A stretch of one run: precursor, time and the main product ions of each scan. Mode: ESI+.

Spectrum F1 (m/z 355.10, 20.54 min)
dominant, > 30 %	337.0738, 338.0298
intermediate, 10–30 %	173.0595, 174.0779, 192.1250, 209.0863, 210.0600
minor, ≤ 10 %	130.9046, 190.9939, 227.0654, 228.1064, 295.2357, 309.1903, 310.1936, 313.1393, 319.2005, 323.0295, 327.2232, 336.1511

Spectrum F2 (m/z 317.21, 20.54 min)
dominant, > 30 %	189.1141, 299.1715
intermediate, 10–30 %	257.1456, 271.1991, 281.1651
minor, ≤ 10 %	186.9290, 217.0594, 225.1771, 235.2038, 237.0941, 239.1958, 253.1364, 255.1531, 263.2041, 272.3308, 273.2348, 274.1788, 287.2711, 289.2837

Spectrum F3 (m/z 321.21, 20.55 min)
dominant, > 30 %	303.1433
intermediate, 10–30 %	275.1048, 285.2415
minor, ≤ 10 %	207.0815, 257.1551, 259.2672, 260.9117, 265.1971, 277.1383, 279.2163, 293.1853, 304.1703

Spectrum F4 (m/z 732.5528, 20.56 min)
dominant, > 30 %	538.5587, 616.2227, 641.1473, 687.3880, 688.3746, 696.4183, 714.1198
intermediate, 10–30 %	358.0433, 431.2841, 478.4802, 572.8304, 592.5378, 614.9395, 648.9091, 688.9464, 701.1981, 714.6209
minor, ≤ 10 %	481.0406, 543.4450, 558.6187, 588.2798, 651.2864, 652.2864, 669.2815, 679.2839, 697.4668

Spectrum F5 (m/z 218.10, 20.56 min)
dominant, > 30 %	125.9067, 167.9050, 185.9043, 200.0131
intermediate, 10–30 %	138.0225, 171.9376, 176.1209, 177.0157, 190.0245
minor, ≤ 10 %	108.9681, 116.8927, 130.9614, 132.0687, 144.9599, 147.0741, 160.8450, 162.0850, 200.8395

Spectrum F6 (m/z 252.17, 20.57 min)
dominant, > 30 %	182.0965, 183.0429
intermediate, 10–30 %	234.1116
minor, ≤ 10 %	181.0135, 192.1110, 206.0681

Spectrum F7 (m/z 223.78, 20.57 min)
dominant, > 30 %	163.0837, 165.0522, 176.9377, 204.9647, 205.9347
intermediate, 10–30 %	177.9673, 178.9946, 181.1217, 181.9506, 182.9273
minor, ≤ 10 %	111.0455, 123.0845, 130.0250, 133.0660, 134.9711, 140.1175, 141.0444, 149.0840, 153.1446, 161.8073, 164.0500, 167.0512, 180.1156, 187.1146, 188.1930, 190.9975, 192.8822, 196.1057, 207.0135

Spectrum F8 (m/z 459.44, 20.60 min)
dominant, > 30 %	441.1558
intermediate, 10–30 %	413.0552, 414.3195, 415.1864, 423.2461, 442.3034
minor, ≤ 10 %	314.3722, 331.1377, 341.3471, 343.2889, 357.2870, 370.2895, 381.1846, 389.1876, 395.4444, 397.3554, 398.9737, 401.1429, 404.9385, 418.4194, 424.1200, 443.8149

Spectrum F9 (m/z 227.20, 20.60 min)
dominant, > 30 %	191.1448, 209.0061
minor, ≤ 10 %	99.1125, 121.0159, 127.0898, 165.0459, 167.9735, 185.1723, 199.1088

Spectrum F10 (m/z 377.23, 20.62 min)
dominant, > 30 %	359.0830
intermediate, 10–30 %	317.2355, 331.0375, 341.2668, 358.3803, 360.1680
minor, ≤ 10 %	251.2099, 289.1700, 293.3333, 295.2180, 297.1667, 298.3392, 299.2586, 304.3482, 313.1972, 315.3394, 319.3972, 323.1357, 332.3636, 333.0068, 334.0652, 334.9946, 342.1594, 345.2654, 347.2169, 349.3606

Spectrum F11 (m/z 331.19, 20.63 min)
dominant, > 30 %	313.2301
intermediate, 10–30 %	285.1818, 295.1229
minor, ≤ 10 %	185.1680, 187.1182, 213.2628, 220.8728, 231.1979, 232.9790, 243.1297, 244.9965, 251.0888, 253.1236, 257.1104, 267.2649, 271.2106, 273.1490, 287.0719, 289.1242, 290.0656, 299.2154, 303.1544, 312.3103, 314.2417

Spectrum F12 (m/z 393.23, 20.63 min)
dominant, > 30 %	375.1109
intermediate, 10–30 %	319.1610, 347.0479, 357.1578
minor, ≤ 10 %	197.1288, 207.1620, 218.2407, 245.1745, 264.9036, 266.1891, 307.2163, 329.0863, 331.0774, 333.2546, 335.3335, 348.0669, 349.1062, 360.7264, 361.2970, 364.8666, 376.2662, 379.2843

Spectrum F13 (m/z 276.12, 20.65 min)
dominant, > 30 %	258.0636
intermediate, 10–30 %	230.1742, 233.2189, 234.1623, 248.1562, 259.0463
minor, ≤ 10 %	118.9658, 137.1477, 138.0097, 166.1838, 168.0661, 185.8407, 189.9868, 202.0950, 203.0791, 203.9661, 208.0810, 215.1553, 216.1185, 231.1564, 235.1871, 246.0820, 247.1030, 260.3023, 261.0621

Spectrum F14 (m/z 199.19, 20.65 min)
dominant, > 30 %	199.1875
intermediate, 10–30 %	157.0978, 180.9764
minor, ≤ 10 %	67.9289, 69.0593, 69.9658, 70.9390, 81.9311, 83.9983, 86.0651, 93.0691, 95.0151, 96.0798, 96.9065, 98.0307, 105.9722, 107.0952, 107.9430, 111.0338, 111.9858, 122.0613, 124.9969, 128.9310, 135.9754, 139.0889, 139.9808, 141.8974, 143.1508, 152.9941, 154.1779, 157.9630, 164.1932, 170.0364, 171.0962, 182.1378, 184.1029

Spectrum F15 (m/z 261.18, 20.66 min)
dominant, > 30 %	185.0335, 219.1210, 233.0164, 243.0028
intermediate, 10–30 %	98.0490, 115.0276, 126.1052, 173.1382, 197.0374, 201.1108, 214.9970, 244.1693
minor, ≤ 10 %	81.1037, 82.9864, 113.9019, 121.0137, 128.0218, 138.0328, 161.0785, 162.1523, 163.1924, 179.0325, 181.0226, 186.9959, 201.9099, 205.0055, 214.0494, 216.1556, 217.1492, 225.2847, 230.7550, 245.0691, 246.0328

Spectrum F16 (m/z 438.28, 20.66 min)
dominant, > 30 %	327.0966, 392.9191, 420.0865, 421.2038
intermediate, 10–30 %	375.1305, 376.1635, 379.0682, 391.2615, 394.2130, 395.2250, 402.1792
minor, ≤ 10 %	153.1891, 231.1626, 237.0438, 240.2364, 253.1208, 282.0794, 311.2124, 313.7007, 318.2973, 325.3848, 331.3882, 337.1487, 341.2184, 349.1102, 351.2180, 366.7567, 377.9477, 392.0660, 396.4500, 401.1569, 403.2857, 405.3993, 410.1202, 411.8194, 429.0475

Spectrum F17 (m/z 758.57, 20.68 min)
dominant, > 30 %	679.7864, 740.3028, 741.4406
intermediate, 10–30 %	370.1959, 547.4855, 608.3721, 645.0040, 648.0898, 704.4061, 709.6564, 714.9583, 722.3425, 731.1169
minor, ≤ 10 %	259.7792, 269.2047, 396.9769, 565.2073, 588.1570, 596.0487, 599.4516, 630.0453, 677.0589, 686.6957, 716.4167, 723.0381

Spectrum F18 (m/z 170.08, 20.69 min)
dominant, > 30 %	111.0609, 128.0240, 151.9880, 170.0775
intermediate, 10–30 %	109.8826, 124.0323, 125.9965, 138.0827, 142.1014
minor, ≤ 10 %	59.9472, 96.0581, 97.9926, 153.0807, 161.1393

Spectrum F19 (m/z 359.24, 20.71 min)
dominant, > 30 %	341.0673
intermediate, 10–30 %	299.0084, 313.2536, 315.2331, 323.2343, 340.0840, 342.2292
minor, ≤ 10 %	185.0635, 231.1921, 233.0598, 256.9069, 265.3035, 271.0139, 275.2258, 285.2756, 287.2899, 290.3557, 297.0419, 312.0544, 322.6800, 327.2279, 330.9127, 331.8277

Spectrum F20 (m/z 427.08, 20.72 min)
dominant, > 30 %	370.9898, 408.2412, 409.1407
intermediate, 10–30 %	269.0620, 339.1075, 381.2349, 382.1899, 391.2793
minor, ≤ 10 %	177.1234, 217.1616, 241.1001, 245.1031, 264.9955, 273.0504, 287.1483, 299.0841, 300.3211, 305.1837, 329.1427, 331.2961, 345.1331, 348.9648, 362.8503, 364.0861, 365.1749, 366.1604, 370.4369, 380.4581, 383.2813, 385.2913, 394.1960, 395.3651, 399.0975

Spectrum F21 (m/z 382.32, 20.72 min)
dominant, > 30 %	174.9587, 364.0524, 365.0597
intermediate, 10–30 %	221.2818, 254.3176, 312.1886, 323.1437, 336.9996, 340.1466, 346.3524, 351.0628, 354.1800
minor, ≤ 10 %	179.0788, 204.2198, 216.2542, 217.0042, 230.9005, 245.2482, 253.3181, 259.2441, 266.0329, 272.1231, 274.2198, 280.0007, 293.9731, 294.9562, 301.2874, 311.0853, 319.0440, 320.3256, 321.4010, 322.1907, 338.1891, 346.9112, 347.4140, 367.9213

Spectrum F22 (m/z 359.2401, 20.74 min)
dominant, > 30 %	342.0996
intermediate, 10–30 %	297.2257, 300.8883, 341.3107, 343.0969
minor, ≤ 10 %	161.1978, 233.1167, 258.2728, 270.2143, 275.9746, 296.1508, 300.2231, 314.3360, 315.1686, 316.2133, 317.3921, 324.0546, 332.9644

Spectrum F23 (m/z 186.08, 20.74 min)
dominant, > 30 %	167.9661
intermediate, 10–30 %	126.0129, 144.0236
minor, ≤ 10 %	116.1464, 126.9595, 138.0402, 140.1064, 142.1439

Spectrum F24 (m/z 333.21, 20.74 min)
dominant, > 30 %	315.0712
intermediate, 10–30 %	287.1162, 297.1111
minor, ≤ 10 %	195.0053, 205.0188, 225.2241, 255.1235, 269.1471, 271.1306, 289.2194, 301.1011, 305.1526, 316.0595

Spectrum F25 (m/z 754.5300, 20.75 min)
dominant, > 30 %	336.0520, 550.5527, 577.6978, 685.0902, 695.2460, 709.4931, 724.6334, 736.0867, 736.9547
intermediate, 10–30 %	330.9538, 357.0360, 405.2008, 554.5237, 571.1530, 574.8276, 579.1105, 580.2759, 621.4619, 627.2405, 636.8350, 650.4659, 694.2781, 700.8631, 704.2316, 718.0690
minor, ≤ 10 %	419.2182, 498.5000, 513.8333, 524.3333, 543.1952, 576.2889, 628.2822, 635.1324, 692.0446

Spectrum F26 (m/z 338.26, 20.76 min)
dominant, > 30 %	320.1678, 321.2342
intermediate, 10–30 %	292.3115, 293.2390, 295.3428, 302.2726, 310.3266
minor, ≤ 10 %	176.1371, 203.2387, 204.2524, 218.0840, 223.1422, 242.1819, 253.9530, 267.1381, 274.1171, 278.1201, 289.1923, 294.2746, 297.1806, 303.1187, 323.2707

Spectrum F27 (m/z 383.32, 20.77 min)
dominant, > 30 %	365.0334
intermediate, 10–30 %	321.1347, 323.2601, 337.1897, 339.2061, 347.0700
minor, ≤ 10 %	174.9163, 237.2521, 249.1449, 266.9392, 293.2743, 294.9492, 301.3309, 303.2091, 309.1260, 319.2659, 325.1500, 338.2026, 340.3744, 350.2184, 351.0522, 354.9731, 355.6592

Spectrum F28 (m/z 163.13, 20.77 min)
dominant, > 30 %	106.9668
intermediate, 10–30 %	88.9117, 121.0631, 122.0496, 144.9064
minor, ≤ 10 %	56.9009, 100.9340, 105.1301, 134.9968, 148.0202

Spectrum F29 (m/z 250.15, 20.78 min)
dominant, > 30 %	232.0111
minor, ≤ 10 %	180.0142, 190.9983, 203.9897, 206.1033, 207.9036, 214.2514, 221.9309, 231.0716, 233.0828

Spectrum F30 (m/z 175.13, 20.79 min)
dominant, > 30 %	133.9109, 147.0682, 157.0082
intermediate, 10–30 %	102.9782, 119.1084, 133.0464, 143.0781, 158.0881
minor, ≤ 10 %	94.9784, 105.0179, 107.0838, 111.8436, 126.9433, 130.1038, 139.0649, 142.0676

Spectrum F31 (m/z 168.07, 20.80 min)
dominant, > 30 %	125.9866, 138.0164
intermediate, 10–30 %	97.9423, 123.9523, 126.9072, 140.0438, 150.0699
minor, ≤ 10 %	95.9957, 98.8944, 108.0646, 109.1055, 121.9471, 125.0087, 150.9864

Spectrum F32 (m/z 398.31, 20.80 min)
dominant, > 30 %	336.8415, 353.1134, 380.1728, 381.1035
intermediate, 10–30 %	336.1806, 352.2575, 354.0511, 354.8209
minor, ≤ 10 %	168.0020, 175.0580, 217.8792, 222.0139, 241.2356, 248.1131, 252.9848, 253.9555, 256.2128, 257.9348, 260.0730, 274.2288, 275.1714, 278.3047, 286.1288, 287.0827, 308.9714, 323.1003, 328.3946, 334.1930, 335.0022, 338.3272, 356.3802, 362.2225, 366.0970, 370.2643, 388.9898

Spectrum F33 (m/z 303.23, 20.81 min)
dominant, > 30 %	285.1160
intermediate, 10–30 %	243.0740, 257.2787, 267.1095, 275.0768, 286.0974
minor, ≤ 10 %	175.0840, 179.0896, 185.0622, 189.1311, 201.1473, 205.1695, 207.2181, 211.2003, 214.8284, 217.1930, 229.1940, 231.0946, 239.1403, 245.1480, 247.1706, 249.2778, 258.0551, 259.1883, 260.1013, 261.1498

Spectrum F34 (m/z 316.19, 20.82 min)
dominant, > 30 %	232.0981, 298.0682
intermediate, 10–30 %	270.1216
minor, ≤ 10 %	186.0943, 215.0611, 256.2949, 273.9753, 288.2420

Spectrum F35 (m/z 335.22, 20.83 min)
dominant, > 30 %	317.0974
intermediate, 10–30 %	275.0884, 289.1835, 299.3218
minor, ≤ 10 %	180.9726, 193.1632, 208.1331, 214.9017, 221.2042, 228.9866, 243.0894, 249.0271, 261.0443, 271.2068, 273.3350, 276.2168, 277.1122, 279.2008, 281.2212, 290.1929, 303.2220, 307.2234, 318.0209

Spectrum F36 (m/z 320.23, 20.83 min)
dominant, > 30 %	302.0647
intermediate, 10–30 %	274.1097
minor, ≤ 10 %	183.9177, 194.1518, 211.2459, 232.0382, 256.2040, 257.0522, 258.1928, 260.1782, 275.1435, 276.2829, 284.0920, 287.8840, 290.2516, 292.0851, 303.0403

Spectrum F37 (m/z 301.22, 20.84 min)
dominant, > 30 %	255.0822, 283.1730
intermediate, 10–30 %	241.1975, 259.1095, 273.2057, 284.0111
minor, ≤ 10 %	133.1476, 135.0062, 144.9008, 161.1776, 171.1544, 173.2246, 174.0970, 197.1359, 199.1205, 201.2572, 213.1801, 215.1526, 219.2182, 225.2059, 227.1526, 230.9268, 237.2236, 239.1842, 240.1447, 243.0472, 245.0521, 257.1617, 265.0527, 268.7991, 274.0635

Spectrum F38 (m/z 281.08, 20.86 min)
dominant, > 30 %	115.9244, 207.9317, 263.0879
intermediate, 10–30 %	235.0286, 261.9931, 264.1158, 281.0834
minor, ≤ 10 %	88.0042, 194.2367, 203.0587, 205.1693, 207.0303, 220.1386, 221.0374, 221.8323, 223.0428, 225.0480, 234.1823, 236.1267, 237.2123, 239.0517, 245.0537, 249.1353, 253.2055

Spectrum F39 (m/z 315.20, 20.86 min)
dominant, > 30 %	297.1356
intermediate, 10–30 %	269.1522, 279.3488, 287.2310
minor, ≤ 10 %	167.1583, 173.0203, 233.0614, 237.1588, 241.1878, 245.1650, 251.0108, 255.1606, 259.1138, 271.0742, 277.1438, 282.8968, 285.1591, 297.7585, 298.3052

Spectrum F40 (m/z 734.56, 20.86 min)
dominant, > 30 %	458.2233, 619.6146, 706.1089, 716.2872
intermediate, 10–30 %	350.1513, 366.2811, 412.1750, 419.3358, 439.4066, 489.2002, 545.3954, 580.3624, 649.4502, 655.3112, 671.0382, 674.1954, 675.9891, 680.1953, 693.0165, 698.3445, 717.1269, 723.1988
minor, ≤ 10 %	255.2750, 337.8931, 342.3748, 397.1922, 461.2236, 496.8907, 549.2025, 654.1314, 659.7242, 684.1926

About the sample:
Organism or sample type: Spheciospongia vesparium
Acquired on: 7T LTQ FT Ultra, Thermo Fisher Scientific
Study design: Dissolved organic matter in reef seawater was profiled to test how sponge metabolism changes its composition. Seawater entering (inhalant) and exiting (exhalent) two Caribbean sponge species was compared with off reef seawater.
Sample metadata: setting: near-shore hard bottom reef; method: reverse phase LC, positive ESI, FT-ICR; treatment: inhalant reef water; material: seawater dissolved organic matter extract
Project: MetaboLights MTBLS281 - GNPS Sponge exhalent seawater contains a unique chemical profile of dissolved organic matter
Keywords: Coral reef sea water
Repository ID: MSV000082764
